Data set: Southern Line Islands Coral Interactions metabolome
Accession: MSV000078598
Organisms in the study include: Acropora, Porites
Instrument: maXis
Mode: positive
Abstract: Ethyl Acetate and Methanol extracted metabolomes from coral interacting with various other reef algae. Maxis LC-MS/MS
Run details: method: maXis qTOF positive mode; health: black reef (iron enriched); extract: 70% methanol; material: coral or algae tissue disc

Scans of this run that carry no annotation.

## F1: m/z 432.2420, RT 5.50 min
'119.085': 1000 | '121.081': 321 | '133.064': 282 | '134.067': 290 | '135.048': 282 | '135.079': 595 | '136.117': 412 | '149.060': 290 | '157.020': 382 | '172.116': 275 | '181.096': 282 | '190.996': 282 | '195.131': 305 | '217.039': 389 | '244.080': 321 | '251.126': 366 | '277.923': 427 | '322.201': 298 | '332.834': 305 | '334.905': 313 | '348.855': 412 | '361.867': 336

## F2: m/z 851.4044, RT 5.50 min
'132.986': 196 | '161.132': 258 | '322.244': 170 | '355.170': 201 | '436.979': 273 | '437.192': 1000 | '438.191': 649 | '454.014': 186 | '462.334': 165 | '488.251': 191 | '547.342': 196 | '582.238': 144 | '602.805': 273 | '629.902': 191 | '648.694': 211 | '662.587': 180 | '769.184': 211 | '808.023': 227 | '819.304': 155 | '821.853': 165 | '824.622': 155 | '848.322': 186

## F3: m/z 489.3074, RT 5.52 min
'157.049': 657 | '185.001': 402 | '217.200': 402 | '219.138': 431 | '259.141': 422 | '289.204': 490 | '314.855': 471 | '331.213': 579 | '349.213': 431 | '352.911': 402 | '358.269': 431 | '359.278': 392 | '371.122': 461 | '393.004': 431 | '394.885': 392 | '428.342': 441 | '446.888': 402 | '449.280': 402 | '451.219': 441 | '459.134': 529 | '487.371': 579 | '489.303': 1000

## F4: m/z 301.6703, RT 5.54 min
'114.956': 333 | '127.031': 385 | '145.951': 333 | '165.089': 393 | '183.121': 419 | '199.999': 325 | '201.089': 692 | '202.056': 385 | '210.090': 342 | '210.893': 316 | '213.927': 402 | '219.040': 316 | '220.868': 342 | '222.124': 385 | '227.063': 342 | '228.084': 376 | '240.233': 1000 | '242.884': 393 | '258.043': 342 | '259.132': 359 | '268.312': 376 | '270.883': 333

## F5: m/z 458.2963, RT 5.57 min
'137.059': 667 | '157.100': 494 | '184.119': 506 | '193.095': 517 | '236.138': 574 | '238.096': 644 | '242.974': 529 | '244.870': 506 | '259.071': 678 | '276.272': 517 | '298.250': 494 | '304.032': 574 | '307.059': 483 | '316.293': 551 | '324.233': 483 | '338.838': 678 | '358.272': 701 | '386.090': 598 | '415.310': 540 | '416.308': 517 | '440.285': 735 | '456.272': 1000

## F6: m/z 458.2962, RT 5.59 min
'125.062': 304 | '144.072': 299 | '186.041': 217 | '196.024': 232 | '245.073': 253 | '264.287': 263 | '276.825': 232 | '278.249': 459 | '279.215': 217 | '279.249': 330 | '292.228': 222 | '293.137': 217 | '295.199': 211 | '306.944': 211 | '308.036': 222 | '324.298': 289 | '342.320': 211 | '358.278': 222 | '400.824': 232 | '414.304': 232 | '416.318': 325 | '458.292': 1000

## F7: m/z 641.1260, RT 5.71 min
'54.972': 178 | '118.860': 198 | '123.045': 213 | '150.037': 209 | '154.006': 163 | '171.055': 202 | '172.010': 229 | '190.016': 233 | '196.039': 225 | '197.127': 171 | '207.038': 155 | '210.057': 318 | '228.068': 357 | '361.133': 171 | '377.163': 186 | '437.192': 1000 | '438.192': 446 | '444.820': 205 | '471.124': 159 | '528.810': 205 | '557.207': 190 | '598.234': 159

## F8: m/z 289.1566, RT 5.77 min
'110.975': 370 | '111.002': 543 | '112.995': 522 | '114.952': 489 | '123.034': 315 | '126.089': 337 | '134.104': 348 | '134.942': 326 | '149.060': 1000 | '179.106': 413 | '183.032': 359 | '188.155': 467 | '194.914': 543 | '199.931': 337 | '203.914': 467 | '204.172': 435 | '206.918': 348 | '214.123': 424 | '220.880': 413 | '220.989': 467 | '222.899': 326 | '225.121': 402

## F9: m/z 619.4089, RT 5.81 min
'164.918': 461 | '225.122': 449 | '227.055': 427 | '241.918': 472 | '286.998': 494 | '371.119': 618 | '389.465': 472 | '391.207': 405 | '409.164': 596 | '428.846': 483 | '432.278': 416 | '437.186': 1000 | '438.204': 449 | '438.278': 472 | '439.116': 416 | '505.197': 472 | '523.246': 449 | '541.788': 416 | '567.237': 438 | '605.256': 405 | '616.346': 427 | '619.416': 832

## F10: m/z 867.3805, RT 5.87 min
'178.954': 78 | '343.935': 67 | '383.214': 78 | '413.834': 86 | '437.194': 149 | '438.202': 86 | '452.047': 71 | '453.161': 1000 | '454.170': 463 | '455.166': 67 | '528.479': 80 | '554.944': 73 | '584.862': 69 | '606.812': 78 | '617.321': 76 | '648.733': 78 | '660.655': 69 | '667.173': 80 | '701.874': 92 | '703.732': 82 | '718.919': 76 | '783.507': 76

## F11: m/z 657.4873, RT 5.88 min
'111.040': 195 | '117.089': 247 | '146.182': 237 | '175.087': 232 | '175.134': 268 | '248.233': 237 | '295.147': 263 | '296.126': 279 | '297.076': 242 | '316.166': 253 | '321.165': 242 | '378.826': 195 | '389.232': 253 | '414.150': 247 | '431.383': 200 | '437.191': 1000 | '437.286': 232 | '438.183': 347 | '535.245': 305 | '546.941': 211 | '568.212': 216 | '618.295': 216

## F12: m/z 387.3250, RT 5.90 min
'115.087': 1000 | '116.071': 628 | '119.083': 297 | '124.114': 358 | '133.103': 311 | '140.062': 297 | '140.982': 311 | '149.023': 344 | '158.084': 331 | '159.071': 344 | '175.111': 291 | '180.173': 304 | '194.117': 318 | '233.088': 344 | '237.240': 297 | '238.883': 297 | '265.148': 324 | '299.899': 324 | '308.295': 324 | '315.264': 324 | '318.915': 311 | '352.294': 324

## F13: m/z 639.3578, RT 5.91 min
'280.287': 77 | '287.200': 74 | '296.294': 103 | '373.218': 77 | '379.187': 75 | '415.018': 97 | '421.245': 72 | '437.099': 94 | '437.193': 1000 | '438.195': 233 | '458.345': 75 | '461.033': 92 | '473.918': 79 | '488.774': 75 | '492.026': 77 | '501.168': 92 | '508.843': 85 | '519.232': 75 | '519.304': 81 | '555.239': 85 | '574.812': 77 | '636.291': 75

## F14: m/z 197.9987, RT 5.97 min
'74.964': 46 | '98.961': 395 | '101.955': 257 | '105.069': 395 | '113.885': 46 | '119.014': 449 | '120.942': 431 | '122.947': 431 | '138.951': 1000 | '139.007': 367 | '140.951': 358 | '140.985': 257 | '141.958': 312 | '150.952': 385 | '156.964': 349 | '157.964': 312 | '158.966': 312 | '167.083': 413 | '174.968': 339 | '174.988': 404 | '176.986': 504 | '194.900': 284

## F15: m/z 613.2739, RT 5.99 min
'161.959': 281 | '168.108': 322 | '175.035': 336 | '193.145': 343 | '198.075': 336 | '241.113': 288 | '317.219': 260 | '339.153': 260 | '348.197': 336 | '360.875': 260 | '406.671': 377 | '413.856': 260 | '418.008': 281 | '425.838': 253 | '437.193': 322 | '495.083': 308 | '537.243': 288 | '563.686': 260 | '594.273': 260 | '596.274': 267 | '611.259': 267 | '613.269': 1000

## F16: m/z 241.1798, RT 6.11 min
'44.978': 220 | '110.975': 190 | '117.070': 172 | '119.085': 181 | '123.078': 164 | '128.060': 177 | '134.074': 168 | '134.941': 177 | '143.921': 198 | '156.895': 211 | '157.931': 159 | '158.101': 155 | '169.976': 168 | '171.102': 1000 | '172.107': 315 | '176.002': 246 | '181.886': 254 | '184.121': 284 | '185.119': 216 | '192.876': 233 | '197.118': 151 | '210.122': 185

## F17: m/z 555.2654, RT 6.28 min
'123.047': 250 | '191.106': 265 | '194.995': 196 | '199.035': 211 | '209.045': 206 | '233.087': 436 | '234.188': 225 | '251.127': 201 | '270.219': 235 | '289.158': 632 | '345.958': 230 | '350.888': 216 | '354.990': 206 | '375.163': 255 | '420.119': 216 | '423.262': 211 | '461.864': 221 | '466.147': 225 | '511.394': 250 | '537.254': 338 | '553.253': 225 | '555.259': 1000

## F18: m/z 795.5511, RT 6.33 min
'135.053': 307 | '207.169': 250 | '232.170': 221 | '243.179': 286 | '291.147': 243 | '291.229': 221 | '359.214': 257 | '363.227': 293 | '372.170': 293 | '408.150': 271 | '491.224': 293 | '500.942': 322 | '535.109': 229 | '599.725': 300 | '654.751': 286 | '681.331': 300 | '700.964': 286 | '702.604': 486 | '715.366': 300 | '759.647': 286 | '792.326': 250 | '795.546': 1000

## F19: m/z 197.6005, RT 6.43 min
'95.084': 382 | '96.081': 350 | '97.064': 317 | '98.974': 325 | '102.087': 366 | '111.046': 382 | '118.034': 471 | '134.944': 333 | '138.067': 423 | '138.953': 1000 | '139.089': 309 | '147.073': 415 | '151.120': 309 | '155.080': 366 | '156.078': 374 | '156.967': 382 | '158.003': 366 | '167.038': 415 | '167.994': 293 | '174.975': 276 | '175.971': 301 | '180.948': 285

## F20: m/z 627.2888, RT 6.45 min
'104.106': 447 | '109.062': 671 | '142.934': 574 | '164.035': 521 | '205.114': 490 | '281.307': 479 | '336.007': 468 | '347.185': 479 | '350.305': 500 | '361.264': 457 | '365.198': 468 | '378.872': 490 | '538.253': 681 | '540.267': 553 | '542.247': 479 | '542.265': 447 | '543.223': 447 | '569.104': 521 | '569.241': 1000 | '609.268': 468 | '610.247': 457 | '625.313': 511

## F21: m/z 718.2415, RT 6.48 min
'137.059': 789 | '159.111': 769 | '160.957': 808 | '179.124': 692 | '198.989': 808 | '259.083': 789 | '262.149': 847 | '301.144': 789 | '305.175': 769 | '332.874': 673 | '333.204': 1000 | '348.148': 692 | '372.845': 692 | '401.198': 692 | '409.187': 731 | '442.215': 904 | '475.015': 673 | '536.370': 769 | '604.070': 673 | '680.597': 789 | '687.270': 750 | '716.440': 692

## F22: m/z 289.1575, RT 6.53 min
'116.034': 625 | '120.969': 943 | '133.067': 1000 | '133.096': 477 | '134.051': 489 | '140.131': 511 | '146.093': 602 | '155.045': 477 | '158.131': 591 | '167.018': 466 | '177.030': 750 | '184.076': 625 | '188.070': 579 | '188.143': 545 | '192.896': 511 | '194.914': 614 | '203.942': 625 | '217.089': 489 | '222.085': 682 | '233.089': 591 | '254.104': 500 | '271.204': 500

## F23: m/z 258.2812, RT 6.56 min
'96.963': 256 | '105.996': 250 | '112.940': 268 | '113.063': 281 | '119.965': 305 | '123.098': 299 | '131.001': 293 | '133.069': 250 | '136.975': 311 | '146.076': 262 | '153.089': 244 | '171.103': 829 | '171.957': 250 | '172.112': 598 | '184.114': 268 | '185.120': 250 | '186.123': 244 | '204.910': 287 | '212.144': 281 | '216.934': 274 | '227.145': 305 | '256.206': 1000

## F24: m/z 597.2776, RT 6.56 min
'117.087': 151 | '156.076': 128 | '158.966': 148 | '242.290': 125 | '246.944': 116 | '289.163': 116 | '308.198': 128 | '317.247': 128 | '335.137': 156 | '351.075': 119 | '363.865': 139 | '385.172': 125 | '407.873': 159 | '424.869': 131 | '447.220': 131 | '478.550': 139 | '493.150': 119 | '498.042': 136 | '512.371': 131 | '537.247': 188 | '595.265': 136 | '597.273': 1000

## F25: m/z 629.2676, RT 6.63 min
'145.103': 542 | '207.017': 500 | '209.116': 468 | '293.147': 627 | '297.189': 500 | '316.262': 489 | '323.101': 511 | '359.311': 489 | '420.208': 500 | '451.831': 500 | '453.097': 553 | '469.319': 489 | '480.335': 489 | '509.396': 500 | '525.309': 468 | '535.264': 511 | '540.238': 489 | '541.267': 627 | '569.266': 1000 | '611.257': 468 | '612.251': 809 | '627.268': 702

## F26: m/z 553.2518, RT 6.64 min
'104.104': 198 | '133.084': 190 | '153.093': 234 | '195.042': 169 | '205.134': 173 | '211.107': 181 | '212.140': 202 | '227.171': 210 | '236.089': 173 | '254.989': 169 | '264.196': 198 | '279.913': 177 | '289.193': 169 | '336.183': 177 | '359.145': 177 | '374.122': 190 | '453.394': 181 | '459.974': 194 | '502.260': 181 | '513.244': 173 | '551.437': 202 | '553.244': 1000

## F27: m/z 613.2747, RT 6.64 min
'54.948': 364 | '153.133': 424 | '171.125': 347 | '196.052': 407 | '339.222': 474 | '347.213': 407 | '364.229': 331 | '370.072': 347 | '416.808': 331 | '463.271': 356 | '479.228': 347 | '501.270': 356 | '508.992': 483 | '510.308': 339 | '535.228': 415 | '538.257': 347 | '539.260': 356 | '565.274': 339 | '566.273': 407 | '570.263': 339 | '595.265': 636 | '611.289': 1000

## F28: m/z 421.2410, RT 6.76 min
'106.118': 455 | '109.104': 397 | '123.115': 372 | '139.096': 314 | '154.003': 438 | '175.140': 471 | '221.151': 331 | '242.921': 322 | '253.196': 372 | '263.126': 347 | '285.102': 421 | '303.924': 298 | '316.931': 380 | '320.195': 306 | '330.043': 347 | '331.408': 339 | '345.139': 331 | '375.201': 339 | '376.053': 331 | '388.286': 364 | '419.192': 421 | '421.235': 1000

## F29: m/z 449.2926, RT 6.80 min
'112.110': 191 | '116.990': 187 | '237.167': 199 | '243.126': 175 | '257.158': 187 | '259.125': 203 | '283.977': 175 | '319.142': 183 | '327.384': 244 | '332.202': 163 | '337.154': 183 | '344.999': 167 | '359.183': 167 | '388.263': 175 | '392.290': 171 | '405.183': 167 | '420.187': 325 | '430.214': 171 | '442.508': 163 | '447.286': 386 | '447.383': 281 | '449.291': 1000

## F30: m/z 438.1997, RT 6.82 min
'100.124': 350 | '113.059': 307 | '121.101': 307 | '150.065': 276 | '173.163': 337 | '218.129': 307 | '223.101': 294 | '228.106': 288 | '234.892': 258 | '245.086': 245 | '263.117': 301 | '296.254': 245 | '351.168': 380 | '353.806': 331 | '360.872': 344 | '367.081': 245 | '371.917': 331 | '402.219': 1000 | '403.227': 251 | '404.225': 258 | '435.175': 276 | '438.195': 325

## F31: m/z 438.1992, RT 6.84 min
'46.913': 99 | '113.003': 74 | '130.073': 101 | '135.099': 79 | '145.044': 135 | '181.045': 83 | '187.072': 92 | '201.105': 122 | '202.104': 93 | '218.129': 117 | '247.056': 86 | '271.169': 84 | '293.196': 81 | '355.170': 101 | '361.810': 92 | '361.856': 84 | '369.181': 84 | '377.248': 101 | '402.220': 1000 | '403.217': 239 | '403.247': 126 | '404.216': 201

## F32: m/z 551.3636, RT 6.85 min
'98.986': 59 | '115.964': 62 | '123.041': 56 | '135.058': 60 | '168.106': 69 | '181.046': 60 | '184.925': 55 | '215.085': 55 | '237.027': 59 | '249.207': 71 | '256.297': 58 | '291.117': 53 | '303.128': 53 | '324.213': 67 | '361.436': 66 | '368.230': 66 | '419.189': 58 | '419.226': 56 | '439.313': 56 | '483.736': 69 | '548.303': 55 | '551.356': 1000

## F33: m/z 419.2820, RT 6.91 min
'95.088': 115 | '127.107': 80 | '147.115': 88 | '166.098': 80 | '167.141': 98 | '171.054': 88 | '193.194': 88 | '199.093': 82 | '203.177': 100 | '209.124': 92 | '225.090': 82 | '246.989': 96 | '284.873': 84 | '287.311': 86 | '293.136': 172 | '305.174': 98 | '309.260': 90 | '334.174': 88 | '352.166': 104 | '381.188': 143 | '417.324': 114 | '419.276': 1000

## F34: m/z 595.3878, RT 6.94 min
'161.128': 97 | '167.051': 115 | '258.286': 100 | '262.142': 100 | '262.190': 106 | '286.310': 93 | '289.112': 97 | '294.173': 95 | '309.904': 95 | '317.139': 111 | '331.219': 137 | '379.240': 102 | '379.372': 108 | '391.076': 106 | '447.344': 111 | '475.278': 93 | '495.923': 130 | '506.282': 108 | '563.382': 126 | '592.399': 95 | '593.397': 108 | '595.381': 1000

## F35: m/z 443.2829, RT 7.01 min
'107.086': 223 | '164.145': 238 | '197.163': 233 | '219.129': 228 | '227.019': 214 | '235.185': 306 | '247.162': 257 | '277.170': 233 | '279.248': 286 | '280.310': 219 | '285.193': 243 | '286.135': 252 | '287.234': 219 | '291.245': 214 | '303.075': 243 | '331.241': 214 | '385.293': 286 | '399.249': 257 | '409.369': 320 | '425.267': 1000 | '426.267': 262 | '441.312': 296

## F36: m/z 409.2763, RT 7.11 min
'111.078': 444 | '119.904': 467 | '123.114': 1000 | '133.064': 489 | '137.086': 456 | '142.934': 611 | '148.113': 511 | '154.894': 478 | '199.149': 489 | '205.186': 522 | '207.024': 489 | '221.075': 500 | '235.124': 478 | '259.045': 544 | '299.162': 456 | '300.154': 645 | '301.183': 456 | '334.863': 500 | '365.373': 544 | '371.160': 722 | '407.224': 456 | '409.276': 800

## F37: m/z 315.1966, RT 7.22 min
'106.088': 1000 | '117.070': 633 | '119.083': 650 | '138.049': 850 | '141.072': 700 | '143.087': 733 | '155.060': 750 | '161.084': 967 | '165.095': 733 | '171.125': 650 | '193.095': 767 | '199.163': 633 | '208.015': 683 | '212.193': 633 | '218.864': 833 | '219.079': 683 | '225.130': 750 | '245.076': 717 | '265.093': 750 | '268.298': 700 | '273.168': 817 | '279.062': 650

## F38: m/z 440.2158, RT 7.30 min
'51.918': 816 | '107.082': 500 | '119.086': 500 | '137.129': 553 | '149.057': 553 | '161.132': 566 | '165.091': 619 | '215.111': 526 | '215.146': 500 | '218.135': 553 | '221.182': 619 | '229.180': 592 | '252.144': 619 | '261.055': 553 | '294.082': 526 | '295.220': 1000 | '337.236': 592 | '360.203': 605 | '404.233': 921 | '405.224': 553 | '405.264': 671 | '406.226': 684

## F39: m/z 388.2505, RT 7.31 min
'103.950': 402 | '105.071': 422 | '108.081': 422 | '121.100': 412 | '133.064': 480 | '148.111': 500 | '149.022': 755 | '149.099': 412 | '161.094': 431 | '168.033': 451 | '177.111': 431 | '181.050': 520 | '181.115': 461 | '193.070': 412 | '194.119': 735 | '236.999': 431 | '269.206': 412 | '276.118': 441 | '277.041': 451 | '337.360': 559 | '386.308': 667 | '388.249': 1000

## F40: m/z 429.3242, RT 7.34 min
'121.067': 564 | '125.065': 831 | '163.073': 634 | '165.169': 592 | '167.039': 577 | '173.076': 648 | '207.102': 718 | '211.121': 564 | '217.106': 718 | '270.186': 676 | '284.904': 648 | '311.289': 549 | '319.175': 606 | '324.319': 690 | '341.356': 564 | '347.158': 577 | '352.918': 648 | '354.330': 592 | '410.431': 1000 | '426.207': 662 | '427.274': 564 | '427.494': 549

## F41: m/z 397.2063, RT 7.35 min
'93.067': 514 | '97.063': 448 | '123.078': 914 | '123.112': 448 | '124.089': 552 | '133.064': 1000 | '135.081': 400 | '135.097': 400 | '138.100': 419 | '141.058': 428 | '145.099': 438 | '161.091': 448 | '171.114': 457 | '175.119': 486 | '202.039': 495 | '215.140': 448 | '219.173': 505 | '253.061': 467 | '293.062': 419 | '312.901': 428 | '321.333': 438 | '353.154': 457

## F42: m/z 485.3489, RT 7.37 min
'124.074': 444 | '149.096': 433 | '151.101': 500 | '172.064': 467 | '185.114': 489 | '188.999': 411 | '222.875': 433 | '228.118': 467 | '236.117': 467 | '252.909': 433 | '258.265': 478 | '259.062': 411 | '275.126': 456 | '295.117': 433 | '299.066': 444 | '347.203': 522 | '355.192': 500 | '375.233': 456 | '415.680': 489 | '423.963': 533 | '465.215': 422 | '485.343': 1000

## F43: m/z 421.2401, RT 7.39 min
'119.081': 326 | '120.028': 318 | '123.111': 333 | '135.078': 386 | '145.987': 386 | '158.109': 341 | '161.066': 371 | '163.149': 379 | '164.081': 379 | '188.081': 349 | '227.102': 310 | '257.147': 356 | '272.961': 341 | '291.147': 310 | '301.978': 379 | '307.789': 455 | '309.133': 485 | '309.198': 364 | '310.168': 379 | '322.165': 523 | '327.215': 439 | '419.279': 1000

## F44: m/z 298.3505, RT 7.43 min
'95.086': 703 | '98.976': 656 | '109.066': 687 | '111.115': 656 | '135.120': 859 | '137.121': 593 | '155.087': 672 | '161.071': 609 | '167.144': 1000 | '175.153': 640 | '182.112': 593 | '184.108': 625 | '185.149': 703 | '203.127': 750 | '208.972': 718 | '217.083': 750 | '227.066': 640 | '233.126': 687 | '240.229': 609 | '241.184': 687 | '244.988': 640 | '260.935': 734

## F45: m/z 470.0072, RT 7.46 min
'122.943': 459 | '159.121': 449 | '176.148': 592 | '226.072': 479 | '261.189': 469 | '319.096': 469 | '350.178': 673 | '374.272': 582 | '383.832': 500 | '386.175': 459 | '386.230': 582 | '400.060': 612 | '412.863': 561 | '417.246': 469 | '432.036': 561 | '434.035': 1000 | '435.042': 500 | '436.031': 612 | '447.285': 459 | '450.440': 479 | '467.253': 459 | '468.245': 479

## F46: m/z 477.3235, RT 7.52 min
'128.067': 738 | '137.021': 1000 | '140.053': 754 | '160.995': 738 | '162.991': 640 | '193.082': 754 | '211.060': 722 | '211.082': 935 | '282.152': 968 | '297.178': 705 | '298.164': 804 | '314.773': 754 | '321.226': 640 | '347.228': 984 | '359.058': 640 | '361.298': 656 | '403.222': 984 | '417.190': 640 | '417.275': 886 | '438.310': 705 | '448.297': 672 | '475.315': 935

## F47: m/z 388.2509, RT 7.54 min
'116.066': 581 | '148.116': 689 | '149.025': 703 | '164.152': 567 | '185.092': 608 | '187.020': 567 | '194.117': 1000 | '197.076': 554 | '201.129': 541 | '215.140': 554 | '245.110': 581 | '247.074': 689 | '252.925': 554 | '262.172': 689 | '263.010': 635 | '272.126': 662 | '273.168': 648 | '276.127': 689 | '332.206': 622 | '341.178': 905 | '341.205': 595 | '386.340': 676

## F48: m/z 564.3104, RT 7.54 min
'155.964': 201 | '170.122': 201 | '187.219': 346 | '198.145': 205 | '219.072': 214 | '221.113': 226 | '249.150': 214 | '275.169': 248 | '277.133': 192 | '306.867': 188 | '341.183': 188 | '346.240': 338 | '368.223': 1000 | '369.223': 231 | '371.229': 192 | '420.951': 218 | '522.849': 188 | '541.045': 239 | '551.283': 205 | '561.099': 269 | '562.336': 303 | '564.304': 615

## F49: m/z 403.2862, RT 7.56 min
'123.045': 587 | '123.120': 639 | '130.055': 474 | '132.914': 526 | '137.131': 495 | '150.135': 464 | '151.005': 474 | '152.144': 443 | '157.051': 433 | '159.120': 495 | '174.056': 433 | '193.092': 546 | '207.070': 866 | '235.138': 495 | '251.148': 526 | '335.679': 546 | '341.181': 742 | '343.200': 516 | '343.226': 454 | '354.227': 433 | '401.266': 1000 | '401.309': 443

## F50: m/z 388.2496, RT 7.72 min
'121.099': 174 | '124.078': 174 | '134.102': 178 | '137.098': 186 | '140.112': 206 | '149.023': 360 | '151.086': 253 | '163.007': 178 | '163.144': 182 | '176.103': 178 | '207.027': 198 | '211.081': 209 | '217.154': 186 | '239.090': 198 | '262.185': 225 | '276.120': 186 | '303.198': 194 | '312.335': 178 | '341.180': 1000 | '349.729': 194 | '358.226': 198 | '385.219': 198

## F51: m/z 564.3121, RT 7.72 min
'95.098': 97 | '107.086': 76 | '147.115': 88 | '158.964': 78 | '219.073': 173 | '237.087': 85 | '263.123': 93 | '265.129': 83 | '286.313': 78 | '303.270': 80 | '309.201': 78 | '346.236': 441 | '368.220': 998 | '369.223': 322 | '377.221': 78 | '384.219': 78 | '424.319': 93 | '480.208': 135 | '481.222': 145 | '519.301': 123 | '561.409': 112 | '564.307': 1000

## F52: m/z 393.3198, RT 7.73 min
'109.100': 170 | '139.077': 153 | '151.096': 153 | '153.047': 157 | '158.104': 157 | '159.119': 210 | '166.088': 147 | '176.143': 150 | '187.102': 163 | '233.050': 153 | '262.178': 1000 | '263.180': 360 | '276.192': 307 | '280.190': 157 | '285.170': 297 | '303.194': 203 | '304.182': 153 | '317.174': 173 | '333.154': 153 | '333.268': 147 | '335.191': 170 | '391.380': 163

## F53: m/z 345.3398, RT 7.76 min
'107.088': 500 | '114.014': 457 | '119.096': 402 | '123.085': 500 | '137.100': 1000 | '147.071': 391 | '151.068': 348 | '157.094': 413 | '169.074': 413 | '179.164': 467 | '185.111': 359 | '197.123': 391 | '202.084': 402 | '203.095': 370 | '210.884': 359 | '219.073': 380 | '251.925': 424 | '267.161': 348 | '274.169': 380 | '296.828': 359 | '317.168': 457 | '342.961': 359

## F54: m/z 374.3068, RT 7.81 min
'109.104': 628 | '121.963': 521 | '123.042': 468 | '123.080': 1000 | '163.082': 489 | '167.071': 617 | '175.076': 511 | '177.094': 542 | '179.135': 500 | '181.060': 500 | '189.009': 606 | '190.094': 468 | '250.167': 458 | '263.132': 638 | '288.249': 670 | '303.186': 479 | '311.193': 851 | '312.206': 532 | '317.171': 468 | '323.179': 617 | '325.193': 479 | '327.818': 489

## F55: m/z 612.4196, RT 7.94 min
'102.065': 256 | '175.103': 306 | '179.071': 281 | '186.122': 306 | '196.096': 262 | '215.119': 294 | '215.142': 425 | '219.111': 250 | '249.143': 262 | '253.076': 281 | '274.162': 250 | '293.175': 269 | '305.234': 269 | '333.271': 300 | '338.266': 300 | '349.237': 256 | '355.153': 306 | '379.213': 281 | '609.268': 1000 | '609.349': 269 | '610.273': 756 | '610.371': 269

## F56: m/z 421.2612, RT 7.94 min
'111.048': 606 | '112.992': 542 | '120.021': 468 | '123.118': 553 | '153.057': 670 | '167.175': 458 | '175.153': 426 | '177.042': 447 | '184.075': 596 | '212.999': 532 | '233.119': 575 | '275.089': 436 | '294.183': 447 | '298.105': 489 | '307.177': 426 | '341.245': 447 | '343.204': 489 | '361.241': 479 | '403.179': 447 | '406.293': 426 | '419.309': 542 | '421.255': 1000

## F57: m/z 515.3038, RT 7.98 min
'153.051': 59 | '172.111': 64 | '188.116': 53 | '200.085': 56 | '205.048': 58 | '238.154': 134 | '243.203': 58 | '250.962': 61 | '269.136': 55 | '275.161': 64 | '295.140': 56 | '345.246': 53 | '366.081': 66 | '385.381': 71 | '401.305': 53 | '404.129': 69 | '485.373': 59 | '498.208': 54 | '513.326': 56 | '513.357': 84 | '513.437': 58 | '515.297': 1000

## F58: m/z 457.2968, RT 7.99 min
'123.043': 331 | '125.131': 339 | '133.105': 457 | '139.072': 370 | '155.144': 370 | '171.086': 346 | '205.157': 457 | '212.999': 370 | '245.113': 402 | '264.141': 339 | '268.298': 378 | '271.204': 354 | '315.191': 378 | '337.220': 386 | '343.190': 740 | '347.177': 339 | '349.217': 394 | '349.728': 378 | '369.221': 331 | '399.226': 346 | '423.242': 449 | '425.261': 1000

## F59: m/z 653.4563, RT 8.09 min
'115.071': 208 | '257.236': 231 | '267.124': 348 | '306.171': 217 | '306.202': 217 | '335.219': 244 | '343.256': 204 | '347.179': 231 | '349.209': 1000 | '368.130': 204 | '368.894': 213 | '371.160': 240 | '375.270': 217 | '397.115': 281 | '413.264': 258 | '415.172': 516 | '515.305': 561 | '528.384': 258 | '559.333': 217 | '563.346': 231 | '593.313': 231 | '651.254': 308

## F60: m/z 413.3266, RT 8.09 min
'95.086': 117 | '109.065': 100 | '109.101': 119 | '121.000': 110 | '126.057': 110 | '137.136': 98 | '153.059': 126 | '162.139': 124 | '163.162': 129 | '164.071': 100 | '208.087': 98 | '235.121': 107 | '243.219': 124 | '283.155': 105 | '290.258': 155 | '306.216': 100 | '313.201': 119 | '314.152': 103 | '327.179': 100 | '329.162': 131 | '331.209': 100 | '413.324': 1000

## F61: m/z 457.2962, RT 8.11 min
'109.099': 227 | '143.003': 255 | '173.013': 194 | '181.117': 185 | '185.114': 213 | '259.262': 194 | '269.263': 185 | '275.099': 222 | '287.226': 171 | '291.132': 176 | '295.013': 208 | '316.201': 185 | '321.211': 282 | '359.220': 218 | '363.845': 185 | '403.317': 181 | '416.283': 213 | '424.141': 190 | '425.267': 1000 | '426.267': 560 | '426.314': 236 | '455.357': 213

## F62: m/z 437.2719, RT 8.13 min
'113.096': 613 | '114.932': 600 | '114.983': 613 | '121.098': 560 | '122.103': 693 | '123.038': 733 | '147.114': 1000 | '149.139': 560 | '150.132': 560 | '153.085': 587 | '154.161': 693 | '239.033': 666 | '312.097': 640 | '319.193': 733 | '325.222': 600 | '332.875': 627 | '350.158': 600 | '370.307': 587 | '374.259': 653 | '409.288': 920 | '435.217': 693 | '435.277': 640

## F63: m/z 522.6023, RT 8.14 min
'123.040': 779 | '137.128': 603 | '139.076': 676 | '182.095': 647 | '271.140': 706 | '277.134': 706 | '279.117': 603 | '297.228': 647 | '305.166': 676 | '324.271': 603 | '331.156': 691 | '333.162': 618 | '348.169': 750 | '367.921': 647 | '405.305': 573 | '419.336': 603 | '423.252': 661 | '431.344': 573 | '463.278': 735 | '468.308': 618 | '485.366': 721 | '519.361': 1000
